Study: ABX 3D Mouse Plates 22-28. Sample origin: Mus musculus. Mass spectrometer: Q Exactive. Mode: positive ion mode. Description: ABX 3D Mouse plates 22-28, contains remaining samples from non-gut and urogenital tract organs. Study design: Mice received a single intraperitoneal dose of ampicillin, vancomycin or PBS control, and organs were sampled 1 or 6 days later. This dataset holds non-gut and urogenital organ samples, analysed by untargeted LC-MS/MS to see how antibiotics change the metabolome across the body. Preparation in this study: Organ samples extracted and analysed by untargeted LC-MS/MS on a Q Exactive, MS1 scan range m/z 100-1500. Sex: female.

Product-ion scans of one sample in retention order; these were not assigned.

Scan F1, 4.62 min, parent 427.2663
{52.9303, 1}
{136.0620, 1}
{142.1508, 1}
{368.2777, 2}
{427.2667, 100}

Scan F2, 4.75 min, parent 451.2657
{69.0701, 3}
{94.1149, 3}
{139.1124, 3}
{184.0732, 6}
{223.8503, 3}
{304.7240, 3}
{345.6943, 3}
{451.2688, 100}

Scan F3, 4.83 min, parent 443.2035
{85.0778, 2}
{184.0728, 4}
{304.2717, 2}
{401.8295, 2}
{443.2020, 100}

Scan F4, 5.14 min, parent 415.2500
{62.9010, 18}
{117.0701, 18}
{415.2521, 100}

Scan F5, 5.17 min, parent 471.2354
{86.0394, 1}
{184.0729, 2}
{229.0748, 9}
{247.0836, 2}
{292.7392, 2}
{333.1728, 3}
{347.1478, 2}
{351.1846, 10}
{369.1980, 2}
{443.2415, 2}
{471.2357, 100}

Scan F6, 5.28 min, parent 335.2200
{53.0340, 5}
{57.0342, 5}
{81.0703, 11}
{91.0542, 7}
{93.0697, 6}
{95.0855, 6}
{131.0856, 6}
{151.1118, 6}
{231.2419, 6}
{231.2666, 6}
{273.9043, 6}
{295.7835, 7}
{311.0541, 7}
{335.2199, 100}

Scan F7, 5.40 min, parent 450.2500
{64.0822, 8}
{184.0740, 15}
{283.1154, 40}
{292.9925, 9}
{450.2561, 100}

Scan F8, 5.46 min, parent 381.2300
{57.9813, 80}
{91.0410, 80}
{218.1461, 91}
{335.2440, 100}

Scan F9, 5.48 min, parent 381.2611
{73.0301, 3}
{92.0197, 3}
{209.1169, 3}
{215.9602, 4}
{381.2640, 100}

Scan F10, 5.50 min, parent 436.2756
{59.0732, 6}
{184.0740, 33}
{270.9827, 8}
{283.3467, 8}
{436.2746, 100}

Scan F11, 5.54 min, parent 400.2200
{119.0854, 31}
{143.0857, 9}
{184.0733, 14}
{315.3926, 8}
{325.2156, 10}
{325.3928, 8}
{400.2161, 100}

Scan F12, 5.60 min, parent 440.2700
{52.9186, 7}
{67.0496, 8}
{146.0317, 8}
{184.0742, 15}
{341.6690, 8}
{440.2711, 100}

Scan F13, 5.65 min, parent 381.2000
{80.9485, 6}
{81.0699, 6}
{121.1573, 5}
{184.0740, 11}
{300.2208, 5}
{318.8553, 6}
{381.2002, 100}

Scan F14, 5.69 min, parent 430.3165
{69.0181, 23}
{114.8950, 25}
{184.0738, 59}
{197.1818, 27}
{293.2116, 100}
{322.8311, 27}
{367.2464, 32}

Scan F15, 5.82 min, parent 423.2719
{168.8368, 2}
{184.0737, 14}
{231.9049, 2}
{423.2722, 100}

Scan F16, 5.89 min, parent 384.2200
{57.8887, 9}
{67.0546, 15}
{81.0700, 14}
{95.0855, 17}
{105.0703, 12}
{107.0858, 13}
{119.0855, 15}
{124.9634, 10}
{184.0736, 20}
{209.1396, 11}
{227.9161, 11}
{237.9359, 11}
{262.2293, 11}
{384.2235, 100}

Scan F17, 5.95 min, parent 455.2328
{86.0966, 6}
{129.8337, 3}
{136.9249, 4}
{184.0738, 35}
{196.9953, 4}
{317.1787, 70}
{335.1895, 100}
{336.1942, 7}
{353.1999, 15}
{409.2235, 7}

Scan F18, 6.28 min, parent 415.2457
{68.0326, 2}
{70.8862, 2}
{86.0967, 4}
{113.1407, 2}
{125.8481, 2}
{184.0728, 19}
{186.9732, 2}
{279.8946, 2}
{326.2199, 2}
{351.1727, 2}
{415.2458, 100}

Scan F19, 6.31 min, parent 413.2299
{54.9478, 1}
{62.0890, 2}
{86.0965, 3}
{184.0733, 12}
{205.0838, 3}
{231.2534, 2}
{264.8177, 2}
{285.1123, 2}
{413.2303, 100}

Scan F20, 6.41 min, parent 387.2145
{50.0417, 3}
{57.0084, 3}
{73.0547, 3}
{113.8590, 3}
{184.0735, 14}
{244.7624, 4}
{295.2467, 4}
{373.0121, 4}
{387.2142, 100}

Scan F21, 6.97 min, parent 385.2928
{69.9441, 3}
{71.9197, 3}
{104.0607, 3}
{123.0038, 3}
{145.8745, 4}
{184.0737, 16}
{248.2801, 3}
{273.8327, 4}
{295.7794, 4}
{341.9518, 3}
{345.0971, 3}
{385.2932, 100}

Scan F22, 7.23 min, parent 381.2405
{73.0852, 8}
{129.0480, 13}
{145.0432, 21}
{184.0737, 14}
{244.9019, 10}
{302.7560, 11}
{381.2421, 100}

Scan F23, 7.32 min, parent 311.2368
{57.0705, 7}
{81.0700, 12}
{95.0856, 9}
{129.0703, 7}
{131.0857, 6}
{157.1018, 8}
{181.1013, 23}
{183.1183, 6}
{185.1335, 8}
{197.1337, 7}
{199.1492, 6}
{209.1334, 7}
{211.1476, 11}
{213.1645, 9}
{223.1482, 22}
{227.1804, 7}
{293.2264, 45}
{311.2352, 100}

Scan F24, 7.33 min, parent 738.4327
{86.0966, 17}
{124.9998, 4}
{184.0735, 100}
{185.0771, 17}
{186.0784, 4}
{555.3655, 4}

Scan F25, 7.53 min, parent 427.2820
{64.0223, 7}
{82.8746, 6}
{86.0964, 31}
{110.1044, 6}
{184.0736, 100}
{305.8244, 8}

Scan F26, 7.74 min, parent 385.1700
{131.0004, 18}
{140.9846, 50}
{143.0001, 21}
{155.0009, 10}
{167.0004, 21}
{169.0161, 11}
{170.9950, 22}
{174.9902, 40}
{185.0110, 20}
{189.0059, 100}
{197.0107, 10}
{203.0207, 17}
{209.0105, 19}
{211.0264, 29}
{223.0267, 11}
{225.0426, 10}
{235.0272, 10}
{385.1676, 91}

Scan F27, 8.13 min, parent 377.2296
{57.0704, 100}
{66.0377, 3}
{100.0757, 14}
{156.1387, 80}

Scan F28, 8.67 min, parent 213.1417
{53.9522, 3}
{121.9566, 7}
{129.0478, 29}
{131.0271, 5}
{131.9306, 14}
{145.0423, 28}
{147.0215, 4}
{149.9413, 20}
{195.1313, 14}
{197.1104, 6}
{207.2652, 5}
{213.1421, 100}

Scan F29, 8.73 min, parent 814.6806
{86.0965, 12}
{124.9999, 4}
{184.0735, 100}
{252.2686, 4}
{255.9077, 2}
{264.2692, 25}
{282.2791, 4}
{334.4004, 2}

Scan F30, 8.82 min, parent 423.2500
{116.9720, 29}
{116.9846, 27}
{145.0159, 26}
{158.9951, 35}
{167.0363, 23}
{170.9955, 25}
{173.0109, 58}
{174.9901, 66}
{177.0055, 40}
{181.0525, 30}
{187.0270, 25}
{189.0060, 89}
{195.0679, 22}
{199.0269, 24}
{203.0211, 34}
{341.1996, 60}
{359.2095, 100}
{377.2216, 38}

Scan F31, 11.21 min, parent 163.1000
{74.9476, 4}
{83.8688, 4}
{85.0686, 4}
{105.0339, 9}
{122.0712, 19}
{123.0797, 5}
{163.0976, 100}

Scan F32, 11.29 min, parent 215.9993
{87.9771, 100}
{130.1299, 5}
{173.9887, 48}

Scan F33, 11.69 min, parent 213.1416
{71.9511, 3}
{84.0004, 4}
{129.0478, 24}
{145.0423, 29}
{195.1310, 8}
{197.1103, 6}
{213.1417, 100}

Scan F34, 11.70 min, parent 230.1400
{62.0648, 5}
{77.0605, 6}
{93.0531, 6}
{148.0867, 29}
{188.1183, 7}
{189.1137, 9}
{211.1264, 22}
{230.1431, 100}
